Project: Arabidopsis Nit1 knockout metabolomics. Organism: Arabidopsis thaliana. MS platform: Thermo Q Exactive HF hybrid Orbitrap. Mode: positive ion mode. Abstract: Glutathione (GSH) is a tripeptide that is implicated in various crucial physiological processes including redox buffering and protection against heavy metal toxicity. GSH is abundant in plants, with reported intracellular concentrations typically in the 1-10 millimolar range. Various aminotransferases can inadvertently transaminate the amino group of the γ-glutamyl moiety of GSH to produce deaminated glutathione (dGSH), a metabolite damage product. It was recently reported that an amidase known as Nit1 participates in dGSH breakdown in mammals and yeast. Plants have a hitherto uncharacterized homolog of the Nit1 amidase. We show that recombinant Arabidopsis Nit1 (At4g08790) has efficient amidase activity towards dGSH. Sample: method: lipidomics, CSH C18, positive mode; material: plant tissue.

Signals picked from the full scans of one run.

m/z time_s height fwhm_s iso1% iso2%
953.6017 371 5.7e5 5 - -
937.5307 372 5.3e5 4 - -
720.5540 373 1.5e6 6 - -
684.2042 374 7.6e5 3 54 -
751.5515 374 7.3e5 3 53 -
1090.7159 374 5.0e5 3 - -
748.6612 374 3.1e6 8 64 18
552.4331 374 1.7e6 5 48 -
838.6583 374 1.6e6 3 45 -
522.5983 374 1.3e6 3 26 -
568.4283 374 8.8e5 4 52 -
721.5585 374 8.0e5 5 - -
209.0811 374 6.5e5 5 - -
214.1057 374 4.7e5 6 - -
844.6078 374 5.2e6 4 55 20
915.5259 374 3.2e6 5 75 46
870.6221 374 1.5e6 4 35 14
896.6749 374 5.7e5 4 - -
714.6565 375 4.9e5 4 - -
448.8412 375 4.7e5 3 66 -
748.6167 376 4.8e5 4 - -
746.5712 376 1.0e6 4 45 14
203.1797 376 8.3e5 5 - -
217.1953 376 7.3e5 6 - -
749.6241 377 4.9e6 3 54 14
939.5492 377 2.2e6 4 84 43
543.4934 377 1.1e6 4 39 -
810.6019 377 8.8e5 4 61 18
826.6782 377 6.2e5 4 58 -
475.4306 377 5.3e5 6 - -
353.3207 377 4.6e5 5 18 -
760.6991 377 2.5e6 5 57 11
907.5339 377 1.5e6 4 - -
766.6514 377 7.4e5 3 55 -
759.6769 377 6.6e5 6 - -
812.6934 377 6.3e5 5 55 -
800.6598 377 6.3e5 5 49 -
285.2582 377 5.6e5 4 - -
149.1328 377 4.7e5 4 - -
848.2727 378 5.4e5 3 85 -
552.5149 380 3.7e6 3 36 9
789.6169 380 3.5e6 4 53 13
631.4708 380 3.4e6 2 32 13
593.5149 380 2.8e6 3 32 6
867.5436 380 2.4e6 4 62 27
152.6324 380 1.8e6 3 - -
152.6364 380 1.2e6 3 - -
753.6193 380 1.1e6 4 67 26
782.6458 380 1.1e6 3 39 -
271.2425 380 9.3e5 4 28 -
908.5371 380 8.4e5 4 - -
263.2373 380 7.9e5 3 - -
673.4561 380 7.8e5 4 53 49
683.4842 380 7.8e5 4 39 -
866.5896 380 7.6e5 7 76 -
580.5460 380 7.1e5 2 55 -
682.6292 380 7.0e5 2 - -
663.4547 380 6.9e5 7 - -
152.8832 380 6.9e5 3 - -
695.6134 380 6.6e5 3 60 -
153.8712 380 6.1e5 4 - -
690.5083 380 4.7e5 3 - -
152.8871 380 4.6e5 3 - -
191.0706 381 6.1e5 3 - -
932.5992 381 5.3e5 4 29 -
301.1414 382 3.8e6 7 - -
413.2668 383 9.5e5 7 26 -
302.1449 383 7.1e5 7 11 -
878.6702 384 1.7e6 3 54 14
856.6886 384 1.4e6 3 52 18
664.5892 384 6.8e5 4 44 -
794.5685 384 2.1e6 4 51 17
852.6551 384 2.0e6 4 56 15
830.6728 384 1.6e6 6 49 16
407.3678 384 6.0e5 6 35 -
816.5499 384 5.7e5 4 59 -
798.6017 384 5.4e5 4 54 24
769.4876 384 5.2e5 5 39 -
214.0743 385 5.8e5 29 - -
131.1627 386 1.5e6 2 - -
442.4050 386 4.6e6 4 32 5
748.6613 386 2.3e6 3 53 17
840.6494 386 1.5e6 3 47 19
892.6085 386 8.1e5 3 40 -
753.6189 386 7.8e5 2 52 -
866.6648 386 5.2e5 4 56 -
891.5653 386 2.0e6 3 41 -
546.5124 386 1.8e6 4 23 -
870.6234 388 4.8e6 4 50 19
545.5092 388 4.3e6 4 - -
552.5150 388 3.1e6 3 40 11
223.3819 388 1.3e6 3 36 -
565.5675 388 1.3e6 3 45 -
662.5711 388 9.5e5 2 38 -
223.3889 388 8.1e5 4 34 -
980.6481 388 7.8e5 4 94 44
875.5698 388 7.4e5 4 62 -
578.5306 388 6.9e5 8 - -
1000.7380 388 6.8e5 4 59 11
339.3054 388 6.7e5 3 - -
209.0811 388 6.4e5 3 - -
908.5287 388 5.2e5 3 72 39
994.6651 388 4.8e5 4 97 49
223.6324 388 8.7e5 4 - -
223.6395 388 5.2e5 3 - -
191.0706 388 4.9e5 2 - -
410.7786 390 8.9e5 12 - -
568.4286 391 3.5e6 6 - -
862.6183 391 1.1e6 5 54 19
820.5499 391 8.8e5 10 47 -
279.1528 391 5.7e5 5 - -
619.5298 391 5.3e5 3 36 -
420.8101 391 4.7e5 5 52 -
641.5127 392 4.2e6 3 44 11
880.6307 392 1.1e6 4 63 23
781.5825 392 9.9e5 4 42 -
854.6651 392 6.1e5 4 53 -
165.1277 393 4.1e6 5 12 -
696.5907 393 1.2e6 4 57 17
858.6231 394 5.8e5 5 49 -
730.6512 394 1.3e6 7 53 -
617.6032 394 6.4e5 3 43 -
737.6223 395 2.9e6 4 53 15
679.4326 395 1.7e6 3 52 13
782.6461 395 8.8e5 5 60 -
302.1450 395 8.1e5 11 10 -
760.6995 395 7.4e5 4 56 26
805.6136 395 6.5e5 3 63 -
413.2668 395 1.0e6 9 27 -
1029.7018 395 6.9e5 3 76 -
209.0811 395 6.6e5 3 - -
191.0707 395 6.0e5 3 - -
702.6023 396 2.9e6 5 47 11
824.6180 396 2.5e6 3 51 15
748.6613 396 2.0e6 3 60 14
676.5861 396 1.7e6 7 45 10
800.6581 396 1.7e6 5 54 -
350.2548 396 7.9e5 60 - -
846.6002 396 6.3e5 3 57 -
434.8257 396 5.6e5 4 67 -
868.6436 396 4.9e5 3 46 -
654.6044 396 2.9e6 7 44 14
363.2689 396 1.8e6 4 24 -
848.6599 396 1.4e6 4 60 23
753.6185 396 1.1e6 3 57 14
826.6782 396 1.1e6 5 54 25
820.5855 396 9.8e5 5 54 -
807.5953 396 7.0e5 3 56 11
983.2598 396 5.3e5 3 88 -
798.6025 396 4.4e6 4 45 13
411.2804 396 5.6e5 12 - -
562.5356 397 1.8e6 4 42 9
216.0949 397 1.1e6 150 - -
585.5017 397 1.1e6 4 - -
608.5785 397 5.4e5 4 40 -
163.1331 398 1.8e6 47 - -
695.6141 398 1.4e6 8 - -
327.3051 398 1.0e6 4 24 -
580.5463 398 1.0e6 8 47 -
285.2582 398 6.5e5 4 25 -
214.0804 398 1.8e6 58 - -
735.6070 398 6.7e5 8 51 -
822.6437 399 5.1e5 5 58 -
696.6185 399 1.1e6 5 - -
624.5573 399 9.6e5 3 39 -
578.6610 399 7.2e5 4 42 -
629.5133 399 6.3e5 3 51 -
214.1057 399 5.2e5 16 - -
812.6939 401 3.6e6 4 72 22
191.1069 401 2.6e6 4 14 -
805.5899 401 1.5e6 3 61 -
339.3052 401 1.0e6 4 26 -
151.0756 401 8.6e5 4 - -
788.6093 401 8.2e5 4 - -
748.6154 401 6.5e5 3 - -
847.5750 401 5.7e5 3 - -
421.3108 401 5.4e5 3 - -
625.4987 401 5.1e5 3 41 -
766.6528 401 3.2e6 3 - -
811.6728 401 1.5e6 3 - -
599.4829 401 1.2e6 3 44 -
531.4208 401 8.6e5 4 29 -
489.3736 401 8.4e5 3 43 -
557.4363 401 8.0e5 3 42 -
205.1227 401 7.8e5 5 - -
395.3680 401 6.4e5 4 31 -
463.3578 401 5.9e5 4 31 -
271.2424 401 5.8e5 4 18 -
203.1796 401 4.7e5 3 - -
767.6333 402 4.3e6 4 61 17
407.3677 402 1.1e6 4 34 -
475.4311 402 9.5e5 4 42 -
982.2584 402 8.2e5 3 88 81
667.5456 402 8.2e5 3 62 -
543.4933 402 5.4e5 5 53 -
679.6190 402 4.7e6 4 - -
1024.7485 402 9.9e5 3 73 30
480.5143 402 7.6e5 3 44 -
760.6980 402 5.0e5 4 - -
870.7043 403 4.7e6 4 58 18
892.6858 403 2.4e6 4 57 24
697.6295 403 1.6e6 5 63 19
1029.7022 403 1.5e6 3 68 24
733.6700 403 8.6e5 4 - -
738.6257 403 8.6e5 5 - -
217.1952 403 5.1e5 4 - -
812.6189 404 2.3e6 4 66 20
419.3524 404 1.9e6 3 30 -
531.4777 404 1.3e6 3 41 -
708.6513 404 7.5e5 4 46 -
816.6487 404 7.1e5 4 53 -
682.6356 404 4.8e6 4 50 10
475.4150 404 4.8e6 3 35 8
576.5363 404 3.1e6 4 36 8
569.4354 404 1.8e6 4 - -
478.3900 404 1.0e6 45 - -
695.6139 404 8.8e5 3 52 -
165.1277 404 8.7e5 3 - -
730.6509 404 7.9e5 3 53 -
137.1234 404 6.8e5 3 - -
553.4609 404 6.0e5 3 18 -
886.6929 405 1.1e6 3 57 -
907.5957 406 3.8e6 4 60 18
891.5402 406 6.5e5 4 76 -
551.5039 406 1.1e6 4 38 -
410.7785 406 4.8e5 4 58 -
586.5415 407 1.5e6 4 45 15
591.4969 408 2.5e6 3 28 6
693.5654 410 2.9e6 4 42 -
324.2174 410 2.6e6 33 21 -
868.6779 410 2.4e6 9 36 -
411.7863 410 2.0e6 11 50 -
366.2644 410 1.7e6 60 - -
552.4332 410 1.6e6 3 - -
749.6649 410 1.3e6 3 - -
751.6394 410 1.1e6 3 56 11
786.6754 410 1.1e6 4 65 13
791.6322 410 1.0e6 3 65 15
209.0811 410 8.6e5 7 - -
436.3426 410 7.7e5 21 34 -
800.6566 410 7.2e5 4 54 -
753.6171 410 9.6e5 3 54 -
562.5567 410 7.6e5 3 56 -
894.6204 411 3.0e6 5 53 16
748.6614 411 2.6e6 3 - -
236.1679 411 1.9e6 44 - -
784.6612 411 1.7e6 4 61 -
749.6240 411 1.7e6 4 50 -
555.4480 411 1.5e6 4 13 -
300.1450 411 1.4e6 62 - -
688.6100 411 1.4e6 4 38 -
697.6297 411 1.3e6 5 - -
916.6028 411 1.1e6 5 46 -
577.5198 411 1.1e6 3 39 -
789.6170 411 7.6e5 4 62 -
188.0551 411 6.9e5 60 - -
640.5888 411 6.3e5 3 47 -
750.6677 411 5.6e5 3 - -
313.2741 411 5.5e5 3 - -
339.2900 411 5.2e5 3 - -
633.4869 411 4.9e5 3 - -
767.6339 411 4.8e5 3 60 -
1023.7079 412 6.6e5 4 55 -
842.6651 412 2.3e6 4 59 -
191.1070 413 1.3e6 4 15 -
822.5658 413 1.2e6 11 54 15
808.5498 413 4.9e5 5 47 -
732.6668 413 3.1e6 4 60 19
664.6252 413 2.1e6 4 54 11
714.6564 413 1.2e6 4 50 14
424.7942 414 2.6e6 5 56 -
737.6224 414 1.9e6 4 50 14
206.0896 414 1.2e6 62 - -
686.6076 414 1.0e6 4 49 -
638.6092 414 1.9e6 4 45 10
660.5914 414 9.0e5 4 41 -
760.6989 414 6.0e5 4 46 -
848.5814 414 1.3e6 6 55 -
617.6030 414 1.0e6 3 37 8
281.1654 415 8.9e5 60 - -
853.6769 415 4.9e5 4 - -
857.6283 416 1.2e6 5 54 20
682.6362 416 6.5e5 4 - -
901.5491 417 3.0e6 4 59 24
413.2668 417 1.7e6 18 27 -
850.6756 417 1.7e6 3 49 61
887.5698 417 1.4e6 3 64 20
828.6940 417 1.3e6 3 59 -
302.1449 417 1.1e6 30 - -
156.1134 417 9.7e5 59 - -
656.6200 417 9.6e5 3 42 -
805.6115 417 8.2e5 3 46 -
668.6195 417 6.0e5 3 39 -
704.6176 417 5.4e5 4 44 -
812.6181 417 5.2e5 3 51 -
923.5306 418 7.0e5 4 51 26
659.5026 419 5.1e5 4 45 -
666.6053 420 6.8e5 3 44 -
603.5339 420 5.1e5 4 54 -
233.1126 420 5.7e5 59 - -
848.6164 422 2.2e6 3 48 12
648.5362 422 9.3e5 3 48 17
870.5990 422 6.3e5 3 - -
821.6806 422 1.5e6 7 66 20
1007.7169 422 4.8e5 4 66 -
906.7016 422 7.3e5 3 56 -
769.4875 422 5.3e5 11 55 -
816.7243 423 4.6e6 5 60 19
882.6446 423 4.6e5 4 43 26
141.0006 423 4.3e6 45 - -
214.1021 424 1.3e6 40 - -
214.1057 424 5.5e5 30 - -
822.6005 424 3.9e6 4 56 15
880.6862 424 2.3e6 4 57 16
858.7047 424 1.7e6 4 48 15
806.5349 424 1.5e6 5 45 -
868.6812 424 1.1e6 4 64 -
679.6194 424 1.1e6 4 - -
844.5818 424 9.7e5 6 47 15
887.5700 424 6.6e5 4 47 13
1049.7127 424 5.0e5 3 67 -
1057.7329 424 5.0e5 2 63 -
131.1626 425 1.8e6 13 - -
737.6230 426 7.6e5 4 49 21
680.6228 426 6.7e5 4 30 -
258.0979 426 6.3e5 61 - -
798.6412 427 3.5e6 5 60 -
789.6165 427 2.5e6 4 59 18
749.6230 427 1.9e6 4 53 14
1024.7599 427 9.0e5 3 55 50
209.0811 427 7.0e5 10 - -
1031.7176 427 5.5e5 3 60 30
803.5971 427 2.1e6 4 63 25
746.6104 427 1.1e6 3 - -
617.6033 427 4.9e5 4 46 -
411.7865 427 8.1e5 3 46 -
434.8256 429 6.2e5 5 48 -
593.5988 429 5.5e5 4 33 -
765.6921 429 4.4e6 4 62 18
800.7295 429 4.1e6 6 58 19
828.7618 429 1.1e6 5 61 18
697.6294 429 8.3e5 7 57 -
407.3679 429 4.6e5 6 - -
845.6280 431 1.3e6 3 57 21
1057.7340 431 6.2e5 3 72 33
470.4364 431 2.4e6 3 36 -
818.2269 432 8.5e5 4 80 74
1052.7793 432 6.1e5 3 79 -
840.6728 432 2.9e6 4 62 19
1056.2772 432 7.3e5 3 97 78
597.4674 432 4.8e5 3 - -
448.8412 433 9.8e5 3 41 -
666.6400 433 1.9e6 3 42 12
640.6245 433 1.3e6 3 51 -
704.6170 433 8.9e5 3 - -
810.6771 433 8.7e5 4 60 -
708.6511 433 8.3e5 6 48 -
896.6742 433 8.1e5 3 49 -
764.6352 433 6.6e5 3 - -
678.6411 433 6.5e5 2 - -
562.5569 433 6.0e5 3 - -
886.6538 433 5.4e5 2 61 -
529.4045 433 4.8e5 3 - -
765.6176 434 2.4e6 3 64 -
910.5314 434 5.3e5 3 - -
852.6484 434 4.8e5 2 - -
214.1012 435 1.1e6 3 - -
840.9645 435 1.1e6 4 - -
218.1471 436 5.1e6 6 - -
895.5620 436 2.4e6 8 25 -
903.8761 436 1.6e6 4 - -
870.5653 436 1.4e6 5 - -
812.5591 436 1.4e6 4 45 -
856.5502 436 1.2e6 5 - -
871.1136 436 1.2e6 5 61 -
872.0529 436 1.0e6 2 - -
841.9265 436 9.2e5 4 - -
784.5489 436 8.5e5 6 75 -
841.9099 436 4.6e5 4 - -
857.5525 437 7.7e5 3 - -
871.4458 437 2.4e6 5 63 -
828.6916 437 2.3e6 2 42 -
850.5988 437 1.7e6 6 46 -
871.7322 437 1.0e6 5 - -
593.2763 437 9.0e5 3 - -
872.1031 437 8.8e5 2 169 -
909.5278 437 8.2e5 4 81 -
978.7529 437 7.8e5 4 77 -
998.7447 437 6.2e5 3 - -
575.5049 437 5.8e5 3 - -
705.6209 437 5.7e5 5 - -
620.5770 439 2.5e6 4 45 9
425.8019 439 2.0e6 7 58 -
882.6444 439 1.7e6 4 52 18
868.6453 439 9.8e5 3 69 -
816.7241 439 7.3e5 4 46 -
279.1518 440 6.7e5 5 - -
214.1056 440 5.4e5 7 - -
747.6813 440 2.6e6 6 60 19
800.7283 440 7.9e5 4 48 -
